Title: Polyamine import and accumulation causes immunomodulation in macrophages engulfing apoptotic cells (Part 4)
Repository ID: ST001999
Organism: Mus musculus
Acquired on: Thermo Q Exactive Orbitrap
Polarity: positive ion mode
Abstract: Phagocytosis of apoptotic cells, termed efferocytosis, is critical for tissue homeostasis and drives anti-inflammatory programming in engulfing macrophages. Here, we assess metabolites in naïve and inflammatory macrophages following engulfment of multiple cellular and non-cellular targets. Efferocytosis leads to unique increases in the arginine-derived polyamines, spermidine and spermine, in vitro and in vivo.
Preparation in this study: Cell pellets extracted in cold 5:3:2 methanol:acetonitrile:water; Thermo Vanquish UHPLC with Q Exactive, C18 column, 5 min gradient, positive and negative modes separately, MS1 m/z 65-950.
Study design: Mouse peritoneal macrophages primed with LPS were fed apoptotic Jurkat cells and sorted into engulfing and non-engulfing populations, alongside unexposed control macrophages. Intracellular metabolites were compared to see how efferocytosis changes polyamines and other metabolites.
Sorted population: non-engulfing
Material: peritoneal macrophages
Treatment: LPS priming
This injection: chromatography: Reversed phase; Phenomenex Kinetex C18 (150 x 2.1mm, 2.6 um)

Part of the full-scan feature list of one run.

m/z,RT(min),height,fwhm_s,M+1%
179.129,3.05,1.9e4,3,-
68.050,3.06,6.7e5,10,-
139.074,3.06,2.4e5,12,-
70.066,3.06,7.2e4,4,-
126.055,3.06,1.9e4,18,-
72.045,3.06,9.0e5,4,-
100.076,3.06,1.2e5,6,-
141.079,3.06,9.8e4,19,-
159.113,3.06,8.0e4,24,-
113.067,3.06,7.5e4,4,-
124.082,3.06,7.2e4,9,-
145.061,3.06,5.2e4,15,-
199.180,3.06,3.4e4,9,-
113.077,3.06,2.8e4,10,-
192.124,3.06,2.3e4,6,-
155.101,3.06,2.2e4,4,-
122.071,3.07,1.0e6,7,-
117.066,3.07,8.8e5,4,-
100.040,3.07,5.2e5,13,-
73.040,3.07,1.2e5,10,-
124.083,3.07,9.2e4,6,-
102.092,3.07,6.0e4,22,-
86.037,3.07,5.2e4,10,-
157.061,3.07,4.3e4,7,-
126.079,3.07,3.4e4,4,-
155.069,3.07,2.1e4,14,-
126.085,3.07,2.1e4,26,-
170.096,3.07,9.8e5,25,-
628.193,3.07,3.5e5,2,51
132.056,3.07,4.0e4,2,-
97.059,3.07,2.5e4,4,-
97.053,3.07,2.3e4,5,-
127.074,3.07,2.2e4,9,-
371.100,3.07,1.9e4,2,-
79.022,3.08,2.5e4,12,-
87.045,3.09,2.3e4,16,-
76.040,3.09,9.4e5,3,-
85.037,3.09,5.6e4,6,-
633.148,3.09,5.2e4,3,-
656.224,3.09,3.5e4,3,-
223.063,3.09,2.7e4,2,-
83.040,3.09,2.6e4,3,-
89.060,3.09,1.9e4,6,-
118.086,3.10,7.2e4,9,-
83.040,3.10,2.0e4,3,-
112.051,3.10,6.9e5,6,-
68.050,3.10,6.1e5,7,-
96.056,3.10,4.1e5,20,-
69.046,3.10,2.1e5,14,-
100.076,3.10,8.9e4,6,-
126.079,3.10,4.2e4,3,-
164.094,3.10,2.1e4,9,-
391.283,3.10,2.0e4,12,-
220.082,3.10,1.9e4,4,-
89.069,3.13,1.3e6,8,-
776.230,3.13,7.9e4,4,-
113.067,3.13,6.0e4,5,-
781.186,3.13,3.8e4,3,-
645.463,3.13,2.9e4,1,-
777.231,3.13,6.5e4,4,76
86.037,3.13,4.6e4,2,-
126.079,3.13,4.2e4,2,-
108.064,3.13,2.1e4,5,-
124.051,3.14,8.5e5,20,-
146.071,3.14,2.5e4,8,-
804.261,3.14,1.9e4,3,-
357.146,3.14,2.0e4,6,-
113.068,3.15,4.2e4,1,-
783.184,3.16,2.2e4,4,-
88.068,3.16,8.5e4,10,-
194.117,3.16,2.3e4,14,-
782.185,3.16,2.2e4,5,-
601.438,3.16,2.2e4,3,-
106.001,3.17,4.6e4,9,-
65.020,3.17,3.4e4,2,-
579.425,3.17,2.9e4,3,66
133.076,3.17,2.1e4,6,-
581.903,3.17,1.9e4,3,-
123.972,3.18,5.7e4,6,-
557.412,3.18,3.7e4,3,-
429.120,3.18,2.1e4,15,-
181.930,3.18,1.9e4,8,-
71.061,3.19,1.2e6,2,-
210.977,3.19,2.1e4,14,-
200.948,3.19,2.1e4,13,-
81.043,3.20,7.8e4,5,-
535.398,3.20,3.6e4,3,68
132.056,3.20,3.0e4,4,-
559.889,3.20,3.0e4,3,-
276.877,3.20,2.4e4,16,-
216.922,3.21,1.4e5,18,-
132.003,3.21,7.1e4,9,-
196.865,3.21,6.6e4,17,-
90.072,3.21,6.3e4,10,-
537.876,3.21,5.6e4,1,-
513.386,3.21,4.9e4,3,-
130.096,3.21,3.7e4,4,-
230.247,3.21,3.5e4,10,-
515.863,3.21,3.0e4,3,-
179.933,3.21,3.0e4,8,-
306.818,3.21,2.8e4,6,-
203.933,3.21,2.6e4,12,-
412.188,3.21,2.6e4,5,-
258.817,3.21,2.5e4,8,-
312.781,3.21,2.4e4,14,-
121.975,3.22,1.7e5,6,-
103.956,3.22,2.5e4,8,-
140.077,3.23,5.0e4,4,-
274.880,3.23,3.8e4,13,-
200.859,3.23,2.3e4,18,-
124.083,3.24,1.4e5,8,-
140.076,3.24,7.6e4,8,-
93.045,3.24,7.5e4,3,-
119.060,3.24,7.3e4,1,-
86.037,3.24,7.2e4,5,-
198.862,3.24,6.8e4,17,-
82.066,3.24,6.8e4,3,-
113.068,3.24,6.8e4,4,-
208.890,3.24,4.0e4,13,-
96.045,3.24,3.5e4,4,-
185.114,3.24,3.4e4,15,-
254.823,3.24,3.1e4,18,-
178.097,3.24,2.8e4,9,-
294.938,3.24,2.5e4,15,-
162.066,3.24,2.2e4,10,-
95.061,3.25,1.1e6,5,-
124.051,3.25,7.3e5,1,-
110.072,3.25,5.6e5,19,-
82.946,3.25,2.3e5,21,-
158.964,3.25,1.5e5,19,-
371.161,3.25,5.5e4,12,23
132.055,3.25,3.7e4,6,-
74.061,3.25,5.9e5,7,-
140.076,3.25,5.1e4,8,-
206.893,3.25,4.9e4,18,-
106.050,3.25,2.9e4,3,-
119.045,3.25,2.3e4,19,-
121.059,3.25,2.1e4,3,-
129.029,3.25,2.1e4,19,-
179.100,3.25,2.0e4,4,-
117.066,3.26,9.7e5,23,-
72.045,3.26,9.1e5,11,-
68.050,3.26,6.3e5,2,-
92.035,3.26,1.3e5,1,-
130.086,3.26,5.9e4,33,-
107.967,3.26,3.7e4,11,-
114.079,3.26,3.3e4,3,-
75.032,3.26,3.0e4,3,-
89.035,3.26,2.6e4,11,-
155.101,3.26,2.4e4,15,-
97.053,3.26,2.0e4,12,-
113.067,3.27,6.2e4,7,-
162.907,3.27,3.6e4,4,-
74.097,3.27,7.0e5,16,-
226.951,3.27,1.2e5,14,-
140.903,3.27,5.6e4,17,-
148.935,3.27,5.0e4,5,-
218.919,3.27,4.2e4,14,-
284.909,3.27,3.8e4,12,-
284.294,3.27,3.3e4,3,-
250.177,3.27,2.4e4,16,-
310.309,3.28,1.1e5,4,25
314.778,3.28,2.2e4,21,-
99.059,3.30,3.5e4,7,-
95.061,3.31,7.9e5,2,-
138.906,3.32,8.1e4,20,-
85.038,3.32,6.0e4,8,-
610.182,3.32,2.4e4,12,-
125.083,3.33,1.5e5,2,-
130.097,3.33,2.8e4,5,-
179.084,3.33,2.3e4,5,-
179.100,3.33,2.0e4,3,-
851.248,3.33,2.5e4,7,-
119.082,3.33,2.0e4,3,-
86.037,3.34,6.1e4,3,-
113.067,3.35,6.5e4,8,-
124.083,3.36,1.2e5,8,-
113.068,3.36,6.4e4,4,-
599.447,3.36,6.0e4,3,34
85.061,3.36,2.7e4,5,-
181.084,3.36,2.5e4,32,-
126.094,3.36,2.3e4,9,-
124.051,3.36,7.1e5,2,-
594.492,3.36,3.8e5,3,36
622.523,3.36,3.0e4,3,-
70.041,3.36,2.0e4,10,-
74.061,3.37,6.0e5,6,-
850.247,3.37,2.8e4,9,-
852.245,3.37,2.3e4,3,-
72.071,3.37,2.0e4,3,-
130.097,3.37,3.1e4,4,-
336.325,3.37,2.6e4,2,-
164.094,3.37,2.0e4,15,-
74.097,3.38,6.0e5,5,-
86.037,3.39,5.7e4,2,-
187.126,3.39,2.1e4,12,-
116.058,3.40,1.1e5,2,-
97.076,3.40,8.2e5,14,-
68.050,3.40,8.1e5,10,-
116.054,3.40,2.9e4,5,-
116.046,3.40,2.8e4,21,-
105.043,3.41,1.3e6,1,-
124.051,3.41,9.0e5,3,-
81.043,3.41,1.3e5,2,-
160.074,3.41,1.2e5,30,-
191.092,3.41,9.2e4,9,-
116.071,3.41,9.0e4,34,-
195.087,3.41,6.1e4,4,-
164.082,3.41,6.1e4,18,-
204.087,3.41,4.9e4,2,-
188.093,3.41,4.9e4,16,-
138.085,3.41,4.8e4,8,-
162.085,3.41,4.4e4,11,-
66.035,3.41,4.1e4,8,-
190.108,3.41,3.7e4,2,-
137.090,3.41,3.6e4,9,-
133.076,3.41,3.4e4,5,-
166.108,3.41,2.8e4,6,-
123.043,3.41,2.8e4,7,-
80.038,3.41,2.7e4,4,-
126.093,3.41,2.4e4,6,-
164.069,3.41,2.1e4,11,-
121.059,3.41,2.0e4,13,-
153.065,3.41,2.0e4,14,-
102.070,3.41,1.9e4,10,-
179.933,3.41,2.6e4,8,-
140.089,3.41,2.5e4,2,-
117.022,3.42,2.5e4,12,-
142.097,3.43,4.4e4,11,-
180.100,3.43,4.2e4,21,-
95.061,3.44,1.1e6,9,-
72.045,3.44,8.8e5,5,4
74.061,3.44,6.4e5,6,-
126.066,3.44,2.5e5,33,-
82.053,3.44,2.5e5,20,-
149.082,3.44,2.3e5,32,-
87.092,3.44,2.3e5,8,-
111.056,3.44,2.1e5,34,-
164.101,3.44,1.5e5,31,-
127.050,3.44,1.4e5,22,-
200.093,3.44,1.3e5,9,-
158.092,3.44,1.1e5,4,-
100.076,3.44,9.5e4,5,-
168.076,3.44,9.0e4,27,-
160.096,3.44,8.9e4,31,-
220.119,3.44,7.6e4,34,-
113.067,3.44,7.2e4,4,-
140.076,3.44,7.0e4,7,-
193.108,3.44,6.5e4,11,-
123.075,3.44,6.2e4,3,-
159.066,3.44,6.1e4,4,-
113.107,3.44,6.1e4,27,-
98.097,3.44,5.1e4,7,-
113.054,3.44,4.2e4,14,-
178.108,3.44,4.1e4,4,-
106.050,3.44,3.9e4,2,-
128.107,3.44,3.8e4,21,-
172.096,3.44,3.7e4,2,-
133.063,3.44,3.5e4,13,-
708.508,3.44,3.5e4,7,53
125.058,3.44,3.2e4,20,-
75.032,3.44,3.0e4,3,-
160.079,3.44,2.9e4,8,-
113.076,3.44,2.7e4,8,-
190.957,3.44,2.7e4,7,-
169.072,3.44,2.6e4,15,-
108.081,3.44,2.1e4,3,-
178.133,3.44,2.0e4,16,-
150.066,3.44,9.6e4,33,-
86.037,3.44,6.7e4,7,-
109.040,3.44,6.0e4,9,-
206.103,3.44,3.9e4,7,-
112.076,3.44,3.5e4,19,-
130.097,3.44,3.4e4,2,-
250.177,3.44,3.4e4,13,-
137.058,3.44,3.0e4,20,-
100.027,3.44,2.5e4,5,-
686.436,3.44,2.5e4,8,-
144.113,3.44,2.1e4,18,-
97.076,3.45,8.3e5,16,-
96.069,3.45,2.7e5,5,-
107.061,3.45,2.4e5,20,-
134.071,3.45,1.3e5,39,-
98.060,3.45,7.6e4,7,-
199.990,3.45,5.2e4,3,-
94.066,3.45,4.9e4,2,-
106.040,3.45,4.3e4,4,-
104.050,3.45,4.2e4,2,-
131.060,3.45,2.9e4,2,-
74.097,3.45,6.3e5,2,-
128.118,3.45,1.3e5,9,-
70.066,3.45,8.6e4,10,-
242.283,3.45,5.9e4,6,-
256.820,3.45,4.3e4,17,-
680.477,3.45,3.9e4,5,-
663.451,3.45,2.9e4,6,-
168.113,3.45,2.8e4,24,-
130.097,3.46,2.9e4,5,-
189.077,3.46,2.3e4,3,-
122.071,3.47,1.3e6,25,-
138.066,3.47,1.0e6,29,-
124.051,3.47,1.0e6,11,-
125.090,3.47,9.1e5,19,-
110.071,3.47,6.5e5,4,-
137.082,3.47,6.2e5,48,-
121.064,3.47,6.0e5,34,-
123.055,3.47,4.0e5,34,8
165.077,3.47,3.7e5,33,-
161.082,3.47,3.6e5,34,-
135.079,3.47,2.9e5,33,-
112.087,3.47,2.8e5,31,-
167.092,3.47,1.9e5,32,-
136.021,3.47,1.8e5,58,7
114.066,3.47,1.8e5,31,-
150.090,3.47,1.1e5,17,-
136.050,3.47,8.6e4,16,-
181.108,3.47,8.4e4,21,-
113.067,3.47,6.8e4,2,-
685.433,3.47,3.4e4,6,-
162.066,3.47,3.1e4,4,-
192.124,3.47,2.5e4,3,-
190.072,3.47,2.5e4,4,-
103.956,3.47,2.3e4,7,-
126.055,3.47,1.9e4,7,-
194.140,3.47,1.9e4,6,-
174.090,3.48,6.5e4,21,-
97.053,3.48,1.9e4,3,-
130.050,3.48,4.6e4,8,-
126.093,3.50,2.4e4,5,-
154.093,3.50,2.0e4,7,-
171.099,3.51,1.4e5,88,-
176.093,3.51,4.9e4,26,-
81.050,3.51,1.9e4,2,-
413.265,3.52,1.4e5,2,24
147.066,3.52,5.8e4,7,-
183.087,3.52,4.6e4,26,-
173.082,3.52,3.8e4,3,-
288.289,3.52,1.9e4,3,-
110.072,3.53,5.5e5,11,-
82.053,3.53,2.5e5,1,-
113.035,3.53,2.0e5,10,-
141.066,3.53,1.9e5,33,6
218.103,3.53,9.6e4,13,-
391.283,3.53,7.8e4,4,31
101.048,3.53,7.7e4,4,-
79.030,3.53,7.4e4,4,-
126.079,3.53,6.0e4,9,-
111.079,3.53,5.8e4,21,-
104.035,3.53,5.4e4,4,-
181.072,3.53,5.4e4,23,-
162.090,3.53,5.1e4,18,-
98.080,3.53,5.1e4,5,-
174.112,3.53,4.9e4,27,-
128.071,3.53,4.8e4,18,-
139.050,3.53,4.8e4,13,-
107.071,3.53,4.5e4,3,-
108.068,3.53,4.4e4,21,-
111.021,3.53,3.6e4,2,-
67.030,3.53,3.4e4,5,-
97.059,3.53,3.2e4,15,-
114.079,3.53,3.1e4,8,-
109.064,3.53,3.0e4,17,-
144.113,3.53,2.6e4,2,-
140.071,3.53,2.3e4,11,-
89.060,3.53,2.3e4,4,-
103.087,3.53,2.3e4,16,-
179.056,3.53,2.2e4,5,-
136.075,3.53,2.1e4,3,-
86.024,3.53,2.0e4,3,-
97.053,3.53,1.9e4,3,-
112.051,3.54,1.1e6,26,-
68.050,3.54,7.6e5,2,-
84.058,3.54,5.0e5,5,-
139.074,3.54,3.7e5,21,-
197.103,3.54,3.7e5,31,-
118.050,3.54,3.6e5,33,-
116.058,3.54,1.1e5,16,-
158.081,3.54,1.1e5,50,-
132.065,3.54,1.1e5,34,-
144.065,3.54,8.6e4,21,-
198.087,3.54,7.2e4,6,-
210.127,3.54,5.2e4,13,-
104.071,3.54,3.4e4,3,-
79.042,3.54,2.4e4,18,-
180.113,3.54,2.3e4,9,-
124.063,3.54,1.9e4,13,-
436.341,3.54,2.4e4,2,-
76.040,3.55,1.2e6,2,-
127.074,3.57,2.9e4,5,-
107.967,3.57,2.8e4,4,-
114.079,3.57,2.6e4,3,-
129.102,3.57,2.2e4,29,-
68.050,3.57,6.5e5,2,-
178.097,3.57,2.1e4,2,-
113.077,3.57,1.9e4,2,-
86.037,3.58,8.3e4,6,-
151.074,3.58,5.4e4,17,-
132.056,3.58,4.2e4,11,-
198.106,3.58,3.6e4,10,-
179.084,3.58,2.9e4,4,-
